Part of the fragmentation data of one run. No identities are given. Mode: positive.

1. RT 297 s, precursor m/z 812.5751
MAIN PEAKS, 10-100%	184.0734	794.5686	812.5741

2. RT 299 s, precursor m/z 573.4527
MAIN PEAKS, 10-100%	368.3325	368.3506	369.3514	385.3515	573.4599
OTHER PEAKS, 0-10%	261.2521	367.3354	370.3551	384.3285	386.3482	398.3481	555.4280	556.4149	556.5118

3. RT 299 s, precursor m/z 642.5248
MAIN PEAKS, 10-100%	105.0704	589.4828	625.4095	642.5261
OTHER PEAKS, 0-10%	227.1285	313.2742	351.2532	385.2970	411.3472	467.3730	505.3525	507.4023	519.3282	607.4897

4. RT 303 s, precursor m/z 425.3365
MAIN PEAKS, 10-100%	313.1772	369.2433	425.3374
OTHER PEAKS, 0-10%	57.0725	151.1511	205.1640	233.1497	239.1468	240.1539	257.1185	257.1361	311.2016	408.3470	408.3943

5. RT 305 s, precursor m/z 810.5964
MAIN PEAKS, 10-100%	184.0731	792.5860	810.5943
OTHER PEAKS, 0-10%	775.5595

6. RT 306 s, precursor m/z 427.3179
MAIN PEAKS, 10-100%	221.1562	233.1541	239.1661	315.1921	371.2556	409.3653	427.3216
OTHER PEAKS, 0-10%	151.1115	165.0903	193.1555	257.0156	314.1769	371.2357	371.2696

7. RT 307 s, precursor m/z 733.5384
MAIN PEAKS, 10-100%	383.3315	675.5448	733.5299
OTHER PEAKS, 0-10%	184.0715	365.1917	369.3412	369.3564	370.3574	383.3667	384.3304	677.2748	697.5201	715.5008	715.5612

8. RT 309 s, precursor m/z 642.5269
MAIN PEAKS, 10-100%	313.2725	351.2547	369.3502	467.3722	507.4049	589.4850	607.4889	642.5255
OTHER PEAKS, 0-10%	159.1144	227.1275	269.1724	277.2256	367.3367	411.3453

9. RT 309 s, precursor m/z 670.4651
MAIN PEAKS, 10-100%	119.0858	369.3526	385.2934	501.3514	519.3679	617.5077	635.4653	653.4506
OTHER PEAKS, 0-10%	147.1145	239.2345	285.1269	367.3296	385.3155	635.4347

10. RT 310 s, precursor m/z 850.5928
MAIN PEAKS, 10-100%	184.0738	832.5826	850.5928

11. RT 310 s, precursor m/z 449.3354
MAIN PEAKS, 10-100%	59.0631	449.3379
OTHER PEAKS, 0-10%	268.9590	400.3336	432.3714

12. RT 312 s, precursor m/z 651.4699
MAIN PEAKS, 10-100%	383.3327	384.3344	616.4965	651.4728
OTHER PEAKS, 0-10%	201.1586	251.0478	283.1252	363.1639	369.3526	370.3560	581.1030	598.5061	633.4664	634.4514

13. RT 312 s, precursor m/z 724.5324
MAIN PEAKS, 10-100%	293.2128	451.2688	605.4740	724.5352
OTHER PEAKS, 0-10%	369.3476	379.2917	383.3321	397.2952	541.4753	665.4677	683.2368	689.4942	706.5543	707.5105

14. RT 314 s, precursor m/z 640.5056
MAIN PEAKS, 10-100%	293.2110	313.2737	367.2451	369.3513	605.4752	623.3121
OTHER PEAKS, 0-10%	259.2430	623.4819

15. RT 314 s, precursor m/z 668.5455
MAIN PEAKS, 10-100%	227.1269	339.2878	351.2505	369.3489	493.3850	533.4174	615.4934	633.4987	650.4780	668.5405
OTHER PEAKS, 0-10%	277.2153	300.1397	370.3591	437.3595

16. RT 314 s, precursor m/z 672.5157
MAIN PEAKS, 10-100%	265.1945	337.2728	369.3529	614.4706	637.4807
OTHER PEAKS, 0-10%	241.1693	283.2119	311.2578	357.2615	367.3378	383.3391	397.3802	619.4843	655.4671

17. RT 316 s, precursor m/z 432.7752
MAIN PEAKS, 10-100%	341.1828	359.1866	423.7689	432.7747
OTHER PEAKS, 0-10%	86.0993	95.0850	119.0868	323.2366	359.2045	365.0389	415.3824

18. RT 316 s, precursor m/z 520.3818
MAIN PEAKS, 10-100%	152.0387	161.1319	351.3000	368.3388	369.3517	387.3563	503.2962
OTHER PEAKS, 0-10%	147.1178	184.0721	243.2122	367.3427	386.3428	503.3581	503.4062

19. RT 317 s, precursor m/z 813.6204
MAIN PEAKS, 10-100%	184.0739	795.5704
OTHER PEAKS, 0-10%	185.0762

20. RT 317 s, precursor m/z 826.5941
MAIN PEAKS, 10-100%	184.0739	808.5825	826.5912

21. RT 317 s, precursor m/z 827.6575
MAIN PEAKS, 10-100%	184.0739	809.5864
OTHER PEAKS, 0-10%	185.0768

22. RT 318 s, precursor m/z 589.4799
MAIN PEAKS, 10-100%	571.4775	589.4791
OTHER PEAKS, 0-10%	135.1217	147.1192	149.1289	204.0860	220.0564	311.2572	367.3461	368.3307	369.3492	370.3507	371.3597	572.4583

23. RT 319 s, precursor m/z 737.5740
MAIN PEAKS, 10-100%	184.0736	737.5700
OTHER PEAKS, 0-10%	369.3464	369.3630	370.3542	371.3489	383.3283	384.3361	677.4837	702.5375	719.5137	719.5610	720.4030	720.5583

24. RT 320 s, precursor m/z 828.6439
MAIN PEAKS, 10-100%	184.0733	810.5930
OTHER PEAKS, 0-10%	185.0767

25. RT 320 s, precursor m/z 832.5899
MAIN PEAKS, 10-100%	787.5076	832.5849
OTHER PEAKS, 0-10%	184.0733	219.1732	220.1773	569.3424	631.4890	649.5376	773.5322	786.4867	796.5375	797.5873	814.5721	814.6157

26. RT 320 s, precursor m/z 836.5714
MAIN PEAKS, 10-100%	184.0720	776.4976	801.5874	818.5327	818.5858
OTHER PEAKS, 0-10%	369.3559	400.1380	545.3390	618.3134	629.4798	783.6019	800.5783	804.5419	819.5407

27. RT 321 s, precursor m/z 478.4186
MAIN PEAKS, 10-100%	88.1136	355.3367	365.3198	383.3295	443.3878	461.4048
OTHER PEAKS, 0-10%	88.0788	147.1183	227.1843	252.1900	253.1921	418.1800	443.4053	478.4231

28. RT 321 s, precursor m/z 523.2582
MAIN PEAKS, 10-100%	159.0801	215.0820	523.2579
OTHER PEAKS, 0-10%	131.0504	131.0875	133.0648	139.0369	141.0693	159.0206	253.1219	253.1418	271.1504	506.3674	506.4627

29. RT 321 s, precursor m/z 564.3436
MAIN PEAKS, 10-100%	219.1726	260.1669	346.1763	564.3414
OTHER PEAKS, 0-10%	159.1200	161.1313	195.0620	203.1408	367.3371	369.3618	370.3621	413.3278	529.4158	547.4041

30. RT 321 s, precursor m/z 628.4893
MAIN PEAKS, 10-100%	369.3502	587.1840
OTHER PEAKS, 0-10%	135.1185	147.1187	161.1318	243.1158	355.0782	370.3597	371.0903	371.1132	371.3479	383.3387	383.3684	385.3419

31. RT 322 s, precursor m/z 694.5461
MAIN PEAKS, 10-100%	340.2850	341.3023	369.3470	383.3314	491.3774	579.5023	579.5302	621.3460	641.4885	641.5185	676.4827	677.4540	677.4960
OTHER PEAKS, 0-10%	659.5284

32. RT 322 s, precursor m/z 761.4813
MAIN PEAKS, 10-100%	219.1739	520.2048	576.2668	632.3277	688.3947	744.4543	761.4775
OTHER PEAKS, 0-10%	163.1129	179.1070	184.0725	369.3528	575.2485	703.5651	743.5595

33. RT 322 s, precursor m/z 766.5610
MAIN PEAKS, 10-100%	383.3301	493.2763	605.4801	731.5295	749.5281	766.5598
OTHER PEAKS, 0-10%	293.2122	367.3378	369.3504	384.3324	437.3170	439.3091	475.3030	748.5475

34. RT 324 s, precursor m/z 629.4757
MAIN PEAKS, 10-100%	369.3529	370.3550	612.4641	629.4757
OTHER PEAKS, 0-10%	225.1077	243.2120	244.1120	258.2301	372.1000	383.3696	384.3610	611.4504	612.3878	621.3569

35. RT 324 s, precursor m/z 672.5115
MAIN PEAKS, 10-100%	119.0862	337.2740	369.3504	637.4879	655.4435
OTHER PEAKS, 0-10%	120.0890	129.0634	283.2055	370.3578	612.4480	612.4657	619.4720	654.4999	655.3610

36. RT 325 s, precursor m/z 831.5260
MAIN PEAKS, 10-100%	184.0738	219.1748	786.5011	813.6063
OTHER PEAKS, 0-10%	185.0754	350.1746	540.2700	568.3460	648.5334	702.3719	772.5031	778.5807	796.5809	812.5851

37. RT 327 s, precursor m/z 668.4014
MAIN PEAKS, 10-100%	369.3490	493.3907	533.4223	595.3198	615.4955	633.5045	651.3811	668.3962
OTHER PEAKS, 0-10%	159.0812	253.1224	295.2187	309.1880	539.2472	633.4583

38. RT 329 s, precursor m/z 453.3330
MAIN PEAKS, 10-100%	187.0372	453.3324
OTHER PEAKS, 0-10%	88.1141	102.1294	239.1472	240.1516	435.3754

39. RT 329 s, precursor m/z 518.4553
MAIN PEAKS, 10-100%	88.1137	367.3356	385.3448	431.3538	483.3784	518.4530
OTHER PEAKS, 0-10%	145.1051	147.1123	159.1155	167.0719	201.1641	255.2096	369.3485	501.3908

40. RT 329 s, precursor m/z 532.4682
MAIN PEAKS, 10-100%	102.1284	367.3351	369.3497	385.3509	413.2900	515.4171	532.4713
OTHER PEAKS, 0-10%	159.1120	381.3486	431.3464	433.3569	435.3811	515.3065	515.3611

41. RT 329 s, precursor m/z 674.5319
MAIN PEAKS, 10-100%	337.2744	369.3516	621.4918	639.4966
OTHER PEAKS, 0-10%	163.1512	267.2048	269.2255	285.2183	335.2564	359.2520	371.3552	487.3475	621.4579	657.4669

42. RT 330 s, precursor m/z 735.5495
MAIN PEAKS, 10-100%	369.3483	383.3308	717.5377	735.5534
OTHER PEAKS, 0-10%	184.0702	335.2251	367.3366	384.3389	385.3323	682.5143	699.5453	700.5257	718.5424	718.5667

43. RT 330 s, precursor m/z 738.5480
MAIN PEAKS, 10-100%	293.2130	369.3535	411.3078	465.2837	605.4768	738.5416
OTHER PEAKS, 0-10%	184.0746	383.3240	384.3365	703.5049	703.5611	720.4933	721.4990	721.5312

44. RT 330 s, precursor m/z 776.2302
MAIN PEAKS, 10-100%	184.0723	281.0518	341.0176	355.0706	371.1003	429.0878	445.1207	503.1048	741.1901	776.2310
OTHER PEAKS, 0-10%	223.0636	267.0001	297.0821	519.1356

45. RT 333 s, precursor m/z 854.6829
MAIN PEAKS, 10-100%	149.0239	184.0743	391.2842	429.3725	447.3499	836.6107
OTHER PEAKS, 0-10%	167.0333	261.1518	279.1629	408.3090	801.5566	810.4949	819.5931	837.5999

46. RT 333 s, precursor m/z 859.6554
MAIN PEAKS, 10-100%	413.2666	859.6577
OTHER PEAKS, 0-10%	184.0725	369.3449	469.3302	469.3675	806.5778	824.5679	824.5827	841.5540	841.5908	841.6533	842.5382	842.5807

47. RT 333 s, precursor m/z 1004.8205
MAIN PEAKS, 10-100%	369.3521	540.4395	558.4504	1004.8168
OTHER PEAKS, 0-10%	541.4299	589.4767	614.4859	915.6495	933.6603	951.6284	951.6709	969.6379

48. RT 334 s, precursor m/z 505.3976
MAIN PEAKS, 10-100%	59.0632	470.3755	505.4045
OTHER PEAKS, 0-10%	95.0937	167.0378	386.3741

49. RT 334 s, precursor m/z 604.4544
MAIN PEAKS, 10-100%	369.3500
OTHER PEAKS, 0-10%	147.1139	161.1374	175.1445	207.2151	257.2326	259.2378	313.2862	367.3388	370.3535	371.3542	385.3405	569.4203	587.4366

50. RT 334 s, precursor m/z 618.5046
MAIN PEAKS, 10-100%	369.3513	618.5016
OTHER PEAKS, 0-10%	147.1140	203.1806	259.2451	384.3290	540.4390	558.4319	600.4993	601.4464

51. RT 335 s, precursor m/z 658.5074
MAIN PEAKS, 10-100%	369.3520	623.4966	658.5032
OTHER PEAKS, 0-10%	244.2165	259.2469	370.3834	371.3564	598.4484	623.4481	640.5110	641.4327	641.4570	641.4897	641.5151

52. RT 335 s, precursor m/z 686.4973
MAIN PEAKS, 10-100%	369.3506	651.4554	686.4936
OTHER PEAKS, 0-10%	147.1169	161.1304	243.2077	247.0962	257.2271	367.3347	370.3524	371.3682	651.4926	668.5099	669.4631

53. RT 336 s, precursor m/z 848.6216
MAIN PEAKS, 10-100%	665.5099	789.5024

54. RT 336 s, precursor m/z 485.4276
MAIN PEAKS, 10-100%	59.0620	432.4368	467.3453	485.4304
OTHER PEAKS, 0-10%	59.0679	214.9938

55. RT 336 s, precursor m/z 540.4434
MAIN PEAKS, 10-100%	327.2156	369.3530	540.4406
OTHER PEAKS, 0-10%	59.0624	119.0889	125.1366	133.0907	147.1224	172.0944	177.1117	287.2835	289.1332	384.3393	523.4305

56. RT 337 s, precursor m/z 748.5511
MAIN PEAKS, 10-100%	383.3311	713.5210	731.5200	748.5483
OTHER PEAKS, 0-10%	184.0746	367.3371	384.3291	433.2820	575.5063	597.4799	695.5146	730.5202	730.5438	731.5510

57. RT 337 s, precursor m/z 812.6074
MAIN PEAKS, 10-100%	184.0748	794.5993	812.6024
OTHER PEAKS, 0-10%	369.3500	370.3624	633.5088	699.5217	717.5334	754.5337	759.5569	777.5422	777.5731	780.5496	795.5593

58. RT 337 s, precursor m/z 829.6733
MAIN PEAKS, 10-100%	184.0734	811.5959
OTHER PEAKS, 0-10%	185.0761	186.0777

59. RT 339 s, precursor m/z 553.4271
MAIN PEAKS, 10-100%	369.3558	441.2040	497.2678	535.4190	553.4330
OTHER PEAKS, 0-10%	135.1155	167.0781	185.0936	243.2056	313.1812	328.0940	385.1369	440.2099	535.4454

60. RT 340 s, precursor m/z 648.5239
MAIN PEAKS, 10-100%	277.2173	369.3497	613.4803	631.4912
OTHER PEAKS, 0-10%	179.1409	313.2796	337.2732	351.2545

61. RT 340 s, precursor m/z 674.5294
MAIN PEAKS, 10-100%	337.2751	339.2871	369.3514	370.3559	639.4979	674.5312
OTHER PEAKS, 0-10%	283.2017	285.2197	359.2581	371.3614	621.4751	621.4923	656.5176	657.4678

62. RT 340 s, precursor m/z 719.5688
MAIN PEAKS, 10-100%	184.0730	383.3318	719.5659
OTHER PEAKS, 0-10%	185.0763	351.1581	369.3546	370.3571	384.3391	385.3375	684.5244	701.4529	701.5052	701.5533	702.5497

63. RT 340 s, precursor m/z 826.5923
MAIN PEAKS, 10-100%	184.0736	808.5833	826.5927

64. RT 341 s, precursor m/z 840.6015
MAIN PEAKS, 10-100%	184.0724	822.6030
OTHER PEAKS, 0-10%	369.3489	449.3658	605.4687	727.5314	782.5532	782.5831	787.5731	808.5679	808.5981	823.5300	823.5730	837.9336

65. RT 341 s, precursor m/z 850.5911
MAIN PEAKS, 10-100%	184.0729	832.5830	850.5928
OTHER PEAKS, 0-10%	791.5123

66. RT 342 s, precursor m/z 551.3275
MAIN PEAKS, 10-100%	327.0773	369.3522	383.1398	439.2020	495.2648	551.3252
OTHER PEAKS, 0-10%	183.0754

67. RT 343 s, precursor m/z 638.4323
MAIN PEAKS, 10-100%	88.1134	369.3506	509.1829	565.2476	621.3090	638.4349
OTHER PEAKS, 0-10%	223.0521	271.2052	279.1136	335.1768	453.1227	585.4838	603.4924

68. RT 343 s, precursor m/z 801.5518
MAIN PEAKS, 10-100%	219.1744	784.5244	801.5494
OTHER PEAKS, 0-10%	203.1428	220.1437	566.3586	672.3994	728.4617	798.9789

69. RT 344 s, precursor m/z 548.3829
MAIN PEAKS, 10-100%	307.1090	363.1694	419.2360	475.2956	531.4072
OTHER PEAKS, 0-10%	251.0464	345.2151	367.3459	369.3416	451.3665	531.2443

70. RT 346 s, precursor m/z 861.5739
MAIN PEAKS, 10-100%	219.1743	524.2752	631.3242	687.3918	770.5082	801.5404	844.5294	861.5706
OTHER PEAKS, 0-10%	519.2029	552.3453	575.2630	743.4444	826.6053	844.5685

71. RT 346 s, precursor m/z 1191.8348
MAIN PEAKS, 10-100%	219.1745	784.5272	801.5485	1191.8401
OTHER PEAKS, 0-10%	581.4170

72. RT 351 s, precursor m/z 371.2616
MAIN PEAKS, 10-100%	162.9452	264.2668	362.2575	371.2652
OTHER PEAKS, 0-10%	118.9209	129.0593	136.9326	180.9543	184.0796	222.0227	239.1425	240.0366	268.2644	354.3801

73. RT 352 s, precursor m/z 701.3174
MAIN PEAKS, 10-100%	184.0726	339.2850	339.3175	369.3397	369.3600	383.3269	385.3463	648.5109	666.5032	683.5343	699.2820

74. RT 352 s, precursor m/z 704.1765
MAIN PEAKS, 10-100%	184.0737
OTHER PEAKS, 0-10%	86.0981	125.0001	185.0763	685.5625

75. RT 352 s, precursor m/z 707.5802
MAIN PEAKS, 10-100%	184.0734	186.0777	707.5856
OTHER PEAKS, 0-10%	124.9974	185.0766	187.0816	370.3460	370.3656	383.3281	689.4713	689.5747	704.5673	704.6169

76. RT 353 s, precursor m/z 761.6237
MAIN PEAKS, 10-100%	184.0737	703.5729

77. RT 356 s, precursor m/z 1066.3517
MAIN PEAKS, 10-100%	703.5740	704.5812	725.5603	1066.3405
OTHER PEAKS, 0-10%	184.0757	666.4935	676.5322	726.5544	762.0453	783.5165	805.5534	806.5659	809.5641	1031.7107

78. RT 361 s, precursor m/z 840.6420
MAIN PEAKS, 10-100%	184.0734	782.5705	822.5997
OTHER PEAKS, 0-10%	369.3531	507.3308	605.4741	745.5621	787.5980	805.6035	808.5853

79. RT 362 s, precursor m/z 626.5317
MAIN PEAKS, 10-100%	313.2756	369.3511	573.4866	591.4946
OTHER PEAKS, 0-10%	135.1173	147.1169	161.1320	243.2094	261.2221	335.2579	367.3364	370.3577	609.4441	609.4931

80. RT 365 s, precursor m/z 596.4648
MAIN PEAKS, 10-100%	369.3529	536.4061	596.4600
OTHER PEAKS, 0-10%	149.1345	161.1375	175.1485	228.1209	259.2451	383.3273	561.4420	561.5286	578.4304	578.4561	579.4326

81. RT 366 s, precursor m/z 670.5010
MAIN PEAKS, 10-100%	369.3499	635.4636	653.4465	670.4958
OTHER PEAKS, 0-10%	147.1159	161.1341	229.1972	249.1108	284.1519	370.3523	371.3576	610.4454	617.4512	652.4899

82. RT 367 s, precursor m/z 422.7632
MAIN PEAKS, 10-100%	367.1953	422.7654
OTHER PEAKS, 0-10%	86.0975	124.9992	163.0147	295.1909	372.2691	405.3360	419.2371	419.2573

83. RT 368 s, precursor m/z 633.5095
MAIN PEAKS, 10-100%	339.2873	351.2520	369.3486	370.3549	615.4988	633.5007
OTHER PEAKS, 0-10%	161.1313	179.1451	265.1122	277.2132	277.2291	368.3424	598.4768	615.5471

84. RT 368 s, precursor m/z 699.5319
MAIN PEAKS, 10-100%	119.0862	682.4750
OTHER PEAKS, 0-10%	120.0894	383.3315	548.4050

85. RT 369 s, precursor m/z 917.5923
MAIN PEAKS, 10-100%	219.1763	799.5038	917.6031
OTHER PEAKS, 0-10%	217.1570	307.1104	362.1685	525.2795	564.3499	632.3254	742.4268	743.4465	782.5078	799.5574	899.6372

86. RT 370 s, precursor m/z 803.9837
MAIN PEAKS, 10-100%	184.0736	369.3489	370.3557	782.5646	783.5735	784.5766
OTHER PEAKS, 0-10%	124.9991	185.0753	413.2703	621.4843	743.5458	745.4843	768.5814	785.5812

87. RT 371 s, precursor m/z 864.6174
MAIN PEAKS, 10-100%	184.0736	806.5685	864.6193

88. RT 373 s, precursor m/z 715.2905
MAIN PEAKS, 10-100%	184.0719	329.1794	369.3487	370.3521	383.3303	599.5007	680.5848	697.5080
OTHER PEAKS, 0-10%	347.1853	368.3430	384.3407	385.3374	680.5278	698.5228

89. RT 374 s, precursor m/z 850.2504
MAIN PEAKS, 10-100%	355.0695	371.1002	429.0883	445.1195	815.2117	850.2487
OTHER PEAKS, 0-10%	223.0647	267.0004	281.0516	297.0808	341.0177	503.1055	519.1389	577.1245

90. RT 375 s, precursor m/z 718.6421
MAIN PEAKS, 10-100%	184.0739	185.0769
OTHER PEAKS, 0-10%	125.0004	700.5809	716.2844

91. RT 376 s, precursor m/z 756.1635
MAIN PEAKS, 10-100%	184.0733	367.3377	368.3393	369.3510	370.3557
OTHER PEAKS, 0-10%	185.0735	334.2063	351.2123	659.5132	702.5471	703.5571	720.5593	736.5820	738.5982

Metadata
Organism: Rattus norvegicus
Study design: Plasma metabolomics of high and low capacity running rats fed ad libitum or calorie restricted (40%) for one year. Animals were sampled fed or fasted. The aim is to link caloric restriction effects to intrinsic oxidative capacity.
Sample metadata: material: plasma; feeding state: Fast; genotype: low capacity runner; treatment: ad libitum feeding; time: 52 weeks of diet; method: reversed phase LC-QTOF
Project: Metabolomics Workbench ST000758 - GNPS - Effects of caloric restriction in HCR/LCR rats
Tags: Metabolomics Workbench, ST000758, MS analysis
